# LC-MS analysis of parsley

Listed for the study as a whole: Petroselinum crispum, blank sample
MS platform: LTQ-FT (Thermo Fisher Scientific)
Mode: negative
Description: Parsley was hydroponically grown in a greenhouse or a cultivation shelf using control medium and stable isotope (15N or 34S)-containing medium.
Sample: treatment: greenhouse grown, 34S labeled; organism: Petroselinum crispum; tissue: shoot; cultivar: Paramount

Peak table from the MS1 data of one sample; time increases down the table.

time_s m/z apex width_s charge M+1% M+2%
677 1137.4892 3.1e4 15 - - -
677 1308.4053 2.6e4 17 - - -
677 709.6969 2.5e4 13 - - -
677 384.8402 2.1e4 55 - - -
677 956.5891 1.6e4 15 - - -
680 972.5661 8.8e4 21 - - -
680 1310.3683 3.4e4 22 - - -
680 751.6814 3.0e4 19 - - -
680 1013.5293 2.7e4 17 - - -
680 450.8284 1.7e4 19 - - -
682 892.5743 1.4e5 12 - - -
682 1060.4931 1.2e5 15 - - -
682 976.5326 1.2e5 15 - - -
682 348.8539 1.2e5 12 - - -
682 686.6953 9.8e4 12 - - -
682 638.6918 9.6e4 9 - - -
682 972.5580 9.0e4 27 - - -
682 554.7302 7.2e4 14 - - -
682 264.8923 7.2e4 10 - - -
682 1142.4566 7.1e4 13 - - -
682 1144.4518 7.0e4 33 - - -
682 640.6910 6.3e4 9 - - -
682 518.7731 6.0e4 9 - - -
682 470.7716 5.2e4 12 - - -
682 434.8142 4.7e4 9 - - -
682 726.6469 4.6e4 9 - - -
682 1010.5369 3.9e4 13 - - -
682 1014.5319 3.8e4 19 - - -
682 302.8487 3.6e4 11 - - -
682 1312.3770 3.6e4 10 - - -
682 876.6013 3.0e4 14 - - -
682 929.5645 2.8e4 16 - - -
682 1224.4304 2.6e4 19 - - -
685 1058.4961 1.3e5 12 - - -
685 804.6420 1.1e5 24 - - -
685 602.7355 9.8e4 9 - - -
685 845.6172 5.6e4 13 1 65 -
685 386.8094 5.5e4 9 - - -
685 975.5237 3.1e4 19 - - -
685 838.6356 2.6e4 19 - - -
687 720.6812 1.0e5 27 - - -
687 719.6826 7.0e4 11 - - -
687 1136.4939 6.4e4 11 - - -
687 468.8020 3.1e4 55 - - -
687 922.5772 2.1e4 17 - - -
692 286.8536 1.3e5 12 - - -
692 456.7733 1.2e5 9 - - -
692 960.5429 1.1e5 12 - - -
692 1044.4987 8.4e4 10 - - -
692 878.5792 7.9e4 7 - - -
692 288.8506 5.0e4 12 - - -
692 542.7319 4.1e4 9 - - -
692 214.9196 2.6e4 52 - - -
694 372.8117 1.0e5 12 - - -
694 782.5901 9.5e4 9 - - -
694 392.9845 6.7e4 13 - - -
694 864.5487 6.5e4 9 - - -
694 309.0228 6.4e4 13 - - -
694 202.8917 2.6e4 10 - - -
696 225.0617 1.3e5 13 - - -
696 476.9477 2.8e4 10 - - -
703 215.0330 7.4e4 12 - - -
705 218.9948 3.9e4 12 - - -
709 474.1457 3.6e4 24 - - -
709 364.1050 3.5e4 12 - - -
709 278.0996 3.3e4 15 - - -
709 561.1151 2.7e4 15 - - -
709 571.1400 1.9e4 21 - - -
709 218.0356 1.5e4 12 - - -
711 329.0870 1.1e5 15 - - -
711 284.1384 8.9e4 12 - - -
711 328.1279 8.5e4 15 - - -
711 474.1975 5.4e4 15 - - -
711 670.2420 3.5e4 12 - - -
711 286.1356 3.2e4 12 - - -
711 560.1504 2.9e4 18 - - -
711 228.0643 1.4e4 15 - - -
715 341.1086 9.6e4 18 - - -
715 626.2534 8.4e4 12 - - -
715 736.3462 7.4e4 12 - - -
715 387.1144 6.1e4 21 - - -
715 381.1992 5.5e4 12 - - -
715 533.3067 5.1e4 12 - - -
715 636.2804 4.2e4 9 - - -
715 294.1670 4.0e4 12 - - -
715 516.1625 3.2e4 14 - - -
715 628.2498 2.9e4 12 - - -
715 518.1597 2.1e4 12 - - -
715 671.1905 1.6e4 12 - - -
715 181.0387 1.4e4 15 - - -
718 415.1568 9.0e4 12 - - -
718 269.0879 2.9e4 12 - - -
720 385.1464 4.0e4 12 - - -
720 579.1768 2.9e4 9 - - -
723 439.0858 7.0e4 18 - - -
723 416.1402 4.9e4 12 - - -
723 402.1638 2.3e4 12 - - -
723 292.1151 2.3e4 12 - - -
727 403.1485 7.8e4 12 - - -
727 355.0880 7.3e4 34 - - -
727 386.1307 7.3e4 12 - - -
727 417.1242 6.9e4 13 - - -
727 331.0549 5.2e4 13 - - -
727 375.1140 4.2e4 17 - - -
727 245.0432 3.9e4 25 - - -
727 535.1509 3.9e4 12 - - -
727 601.1375 3.2e4 16 - - -
727 345.1040 2.0e4 13 - - -
729 217.0299 5.7e4 13 - - -
729 277.0329 5.6e4 13 - - -
729 395.0958 4.5e4 13 - - -
729 517.1404 3.4e4 17 - - -
729 193.0354 2.4e4 40 - - -
732 328.1248 1.4e5 17 1 13 -
732 405.1247 3.9e4 14 - - -
736 327.1407 2.3e4 22 - - -
740 399.1270 7.2e4 19 - - -
740 279.0487 3.7e4 25 - - -
740 377.1295 2.9e4 22 - - -
740 401.1241 2.4e4 15 - - -
740 361.1345 1.2e4 19 - - -
744 409.1557 7.4e4 19 - - -
744 528.1326 4.3e4 15 - - -
748 441.1004 7.5e4 22 - - -
748 537.1672 5.6e4 30 - - -
748 489.1931 5.4e4 17 - - -
748 785.2324 3.4e4 19 - - -
751 419.1404 1.1e5 26 1 13 -
751 239.0773 1.0e5 17 - - -
751 687.2550 8.4e4 14 - - -
751 723.2282 6.5e4 14 - - -
751 519.1797 6.5e4 23 - - -
751 685.2392 5.9e4 16 - - -
751 583.2077 3.6e4 14 - - -
751 993.3564 2.6e4 22 - - -
751 565.1675 1.9e4 26 - - -
751 783.2193 1.9e4 25 - - -
755 731.2445 1.3e5 12 - - -
755 649.2302 1.0e5 16 - - -
755 699.2184 9.8e4 24 1 24 -
755 341.1085 8.9e4 17 - - -
755 179.0562 6.5e4 36 - - -
755 209.0667 6.5e4 17 - - -
755 945.2623 6.3e4 19 - - -
755 697.2026 6.1e4 21 - - -
755 845.2794 5.6e4 12 - - -
755 885.2699 5.4e4 12 - - -
755 729.2253 5.1e4 14 - - -
755 721.2127 4.5e4 12 - - -
755 859.2562 4.4e4 22 - - -
755 221.0669 2.6e4 17 - - -
758 1183.3832 1.2e5 14 1 46 -
758 347.1195 1.2e5 21 - - -
758 1245.3963 9.7e4 14 - - -
758 1215.3860 9.0e4 14 - - -
758 603.1229 7.8e4 22 - - -
758 345.1035 7.4e4 17 - - -
758 881.2573 6.8e4 11 1 36 -
758 637.1930 6.7e4 14 - - -
758 1105.3018 6.5e4 11 - - -
758 377.0856 4.7e4 21 - - -
758 553.1982 3.7e4 16 - - -
758 417.1247 3.5e4 23 - - -
758 1217.4014 3.0e4 10 - - -
758 727.2180 2.4e4 16 - - -
758 595.1721 1.8e4 17 - - -
760 1173.3786 1.2e5 14 1 49 -
760 1023.3467 7.4e4 19 - - -
760 1021.3337 7.1e4 16 - - -
760 1013.3419 5.4e4 9 - - -
760 244.0676 4.3e4 18 - - -
760 313.1141 4.2e4 21 - - -
760 1083.3470 3.9e4 16 - - -
760 863.2993 3.6e4 21 - - -
760 1412.4352 2.1e4 12 - - -
762 242.0521 4.5e4 21 - - -
762 861.2857 4.2e4 21 - - -
762 842.1797 3.2e4 13 - - -
762 943.2525 2.8e4 18 - - -
762 946.2747 1.7e4 13 - - -
762 684.2391 1.4e4 7 - - -
765 667.1086 1.3e5 16 1 23 -
765 750.2493 8.1e4 15 - - -
765 770.1593 7.4e4 13 - - -
765 517.1653 5.9e4 27 - - -
765 880.2770 5.0e4 16 - - -
765 720.2428 4.8e4 13 - - -
765 812.1677 2.6e4 13 - - -
765 740.1520 2.1e4 13 - - -
767 507.0726 3.5e4 11 - - -
767 265.9926 3.0e4 13 - - -
767 610.1224 3.0e4 10 - - -
767 489.1678 2.9e4 10 - - -
767 652.1309 2.6e4 13 - - -
767 338.0140 2.0e4 11 - - -
767 443.0872 1.8e4 25 - - -
767 565.0479 1.5e4 49 - - -
770 521.1720 7.8e4 18 1 19 -
770 339.0740 3.3e4 11 - - -
770 449.1516 3.2e4 18 - - -
773 811.2359 6.3e4 17 - - -
773 309.0630 2.6e4 11 - - -
773 771.2419 2.6e4 19 - - -
773 611.2008 2.1e4 14 - - -
773 411.0571 1.6e4 11 - - -
776 718.2255 8.2e4 18 - - -
776 505.0558 7.6e4 12 - - -
776 1250.4025 5.7e4 21 1 74 -
776 267.0724 4.7e4 17 - - -
776 688.2145 3.7e4 11 - - -
776 327.0932 3.6e4 12 - - -
776 878.2631 2.9e4 11 - - -
776 447.1360 2.8e4 11 - - -
776 862.2825 2.2e4 11 - - -
776 311.0983 1.5e4 14 - - -
779 689.1876 1.4e5 11 - - -
779 781.1995 1.3e5 8 - - -
779 859.2782 7.3e4 9 - - -
779 535.1514 6.8e4 11 - - -
779 783.1875 6.0e4 14 - - -
779 439.0862 5.9e4 11 - - -
779 441.0721 5.6e4 11 - - -
779 274.1047 5.4e4 11 - - -
779 347.0735 2.3e4 9 - - -
779 1153.3506 2.2e4 14 - - -
779 653.2163 1.9e4 18 - - -
781 672.1960 3.1e4 16 - - -
781 533.1367 1.6e4 11 - - -
781 903.7761 1.3e4 13 - - -
787 404.1691 1.2e4 20 - - -
787 402.0873 1.0e4 24 - - -
790 730.0752 1.3e4 18 - - -
790 417.1257 1.0e4 19 - - -
792 377.0857 1.1e5 35 - - -
792 145.8496 2.3e4 18 - - -
792 729.4278 2.0e4 21 - - -
792 728.9726 1.6e4 18 - - -
792 729.5342 1.6e4 18 - - -
792 387.0681 1.6e4 18 - - -
792 728.8880 1.3e4 18 - - -
794 1028.3357 2.6e4 18 - - -
794 341.0761 1.2e4 24 - - -
796 727.2139 7.1e4 24 1 28 -
796 1413.4576 5.4e4 16 1 53 -
796 729.0182 2.2e4 21 - - -
796 729.4833 1.8e4 15 - - -
798 681.2083 3.1e4 21 1 42 -
798 426.1256 3.1e4 21 - - -
798 505.1413 2.0e4 16 - - -
798 385.0996 1.9e4 21 - - -
800 1074.3489 7.0e4 15 - - -
800 1246.3680 4.9e4 21 - - -
800 379.0825 3.3e4 29 - - -
800 768.2435 3.1e4 13 - - -
800 1416.9441 2.4e4 16 - - -
800 1069.3333 1.2e4 15 - - -
802 1233.3956 1.3e5 11 - - -
802 904.2638 7.6e4 14 2 61 -
802 1074.8181 3.8e4 11 2 170 -
802 1417.9278 3.4e4 11 - - -
802 431.1043 3.3e4 29 - - -
802 903.7691 2.7e4 10 - - -
802 1063.3200 2.4e4 11 - - -
802 491.1234 2.0e4 11 - - -
802 378.0900 1.9e4 29 - - -
802 161.0457 1.7e4 18 - - -
805 566.1570 9.9e4 8 - - -
805 399.1136 5.3e4 14 - - -
805 904.7672 4.1e4 14 - - -
808 711.2201 1.4e5 11 - - -
808 781.1970 1.3e5 19 - - -
808 591.1776 9.5e4 13 - - -
808 783.1861 8.5e4 33 - - -
808 1053.3372 8.0e4 11 - - -
808 441.0714 6.5e4 39 - - -
808 1123.3152 5.7e4 11 - - -
811 503.1613 1.0e5 24 1 22 -
811 531.1554 7.5e4 28 1 42 -
811 713.2372 6.4e4 14 - - -
811 1380.4593 5.2e4 12 - - -
811 845.2707 3.2e4 20 - - -
811 565.1575 3.1e4 22 - - -
811 237.0614 2.4e4 38 - - -
811 533.0829 1.9e4 27 - - -
814 925.2427 1.1e5 19 - - -
814 1267.3607 5.7e4 19 - - -
814 943.2439 5.5e4 19 - - -
814 603.1245 3.7e4 19 - - -
814 547.1527 2.5e4 18 - - -
817 1105.3004 1.1e5 22 1 59 -
817 189.0404 4.7e4 19 - - -
817 502.2926 4.0e4 19 - - -
817 381.1033 3.4e4 13 - - -
817 510.9988 2.9e4 13 - - -
820 373.1350 3.4e4 33 - - -
820 191.0681 1.8e4 19 - - -
820 191.0728 1.5e4 19 - - -
823 723.2175 4.7e4 13 - - -
827 545.1716 4.0e4 14 - - -
827 677.2162 2.4e4 13 - - -
830 612.1899 6.4e4 14 - - -
833 341.1086 1.2e5 14 - - -
833 489.1812 1.1e5 14 - - -
833 387.1140 8.2e4 18 - - -
833 439.0845 8.0e4 14 - - -
837 563.1812 1.2e5 15 - - -
837 893.2960 1.0e5 11 - - -
837 609.1868 1.0e5 11 - - -
837 813.2533 8.0e4 15 - - -
837 353.1087 7.8e4 17 - - -
837 601.1329 6.9e4 23 - - -
837 205.0355 6.2e4 26 - - -
837 857.2762 5.2e4 11 - - -
837 684.2264 4.6e4 14 - - -
837 383.0825 4.0e4 21 - - -
841 961.2802 4.6e4 28 - - -
841 223.0832 1.5e4 20 - - -
844 471.1337 1.4e5 16 - - -
844 513.1095 1.0e5 12 - - -
844 497.1141 9.0e4 12 - - -
844 838.1307 7.8e4 16 1 46 -
844 739.2113 7.6e4 16 - - -
844 649.1812 5.7e4 12 1 49 -
844 346.0556 5.2e4 12 - - -
844 473.1488 4.4e4 20 - - -
844 191.0196 1.3e4 50 - - -
848 437.1039 5.1e4 24 - - -
848 650.1895 4.3e4 27 - - -
848 777.1873 3.0e4 13 - - -
852 517.1405 7.3e4 23 1 20 -
857 364.0874 2.1e4 15 - - -
857 689.1160 1.5e4 15 - - -
861 188.0565 3.0e4 15 - - -
861 304.9917 1.9e4 17 - - -
864 645.1864 2.8e4 67 - - -
864 759.1225 2.5e4 18 1 22 -
864 809.2169 1.7e4 24 - - -
864 417.0082 1.4e4 39 - - -
864 847.1921 1.2e4 21 - - -
870 708.1904 1.4e4 36 - - -
870 512.0982 1.3e4 32 - - -
873 379.0515 5.7e4 32 1 18 -
873 721.1655 1.4e4 29 - - -
873 395.0463 1.1e4 33 - - -
875 649.0281 7.0e4 22 - - -
875 749.1597 3.7e4 22 1 29 -
875 849.2155 3.2e4 25 1 36 -
875 686.9846 1.8e4 22 - - -
875 853.0534 1.1e4 18 - - -
878 707.1872 5.0e4 37 - - -
878 991.1419 3.1e4 21 1 42 -
878 460.9651 2.5e4 22 - - -
878 459.9575 2.0e4 22 - - -
878 825.0653 1.7e4 30 - - -
878 803.0794 1.6e4 27 - - -
878 621.0314 1.6e4 25 - - -
878 891.0116 1.2e4 22 - - -
881 787.1169 1.3e5 30 1 27 16
881 887.2501 7.8e4 39 1 37 -
881 1129.2297 3.1e4 30 1 50 25
881 1029.0981 1.6e4 22 1 38 -
881 851.2293 1.5e4 24 1 41 -
885 374.9971 3.9e4 43 1 12 -
885 683.0531 1.1e4 33 - - -
889 717.1103 2.4e4 41 1 28 -
894 925.2042 2.2e4 26 1 31 -
894 487.1298 1.6e4 26 - - -
900 445.1199 3.8e4 34 1 18 -
900 304.9919 2.2e4 34 - - -
900 607.1711 1.1e4 34 - - -
902 647.2038 3.7e4 40 1 31 -
902 859.2593 1.3e4 26 1 27 -
902 857.2421 1.3e4 22 1 29 -
902 989.2017 1.2e4 22 - - -
905 515.1250 4.7e4 30 1 20 -
905 517.1407 3.1e4 34 1 19 -
905 647.1051 2.7e4 30 1 24 -
905 551.1827 1.8e4 33 - - -
905 689.1165 1.5e4 30 - - -
908 781.1975 3.2e4 64 1 30 69
908 817.2424 2.2e4 38 1 31 -
908 439.0778 2.1e4 83 - - -
911 685.1816 3.5e4 57 1 25 -
911 819.1916 1.1e4 36 - - -
919 705.1091 2.3e4 27 1 20 -
919 362.9971 2.3e4 34 - - -
922 669.0643 1.5e4 57 - - -
922 565.0473 1.3e4 83 - - -
922 801.0707 1.1e4 52 - - -
925 441.0711 3.2e4 102 1 17 -
928 875.2500 3.7e4 48 1 38 -
928 1105.2318 2.3e4 48 - - -
931 877.2004 2.3e4 52 1 34 17
931 839.2292 2.3e4 49 1 36 -
931 671.0547 1.5e4 57 - - -
934 695.1872 4.4e4 52 1 27 9
934 631.1110 1.3e4 48 1 20 -
938 421.0024 1.4e5 53 1 14 8
938 763.1165 9.7e4 52 1 28 17
938 650.9845 3.1e4 46 1 20 23
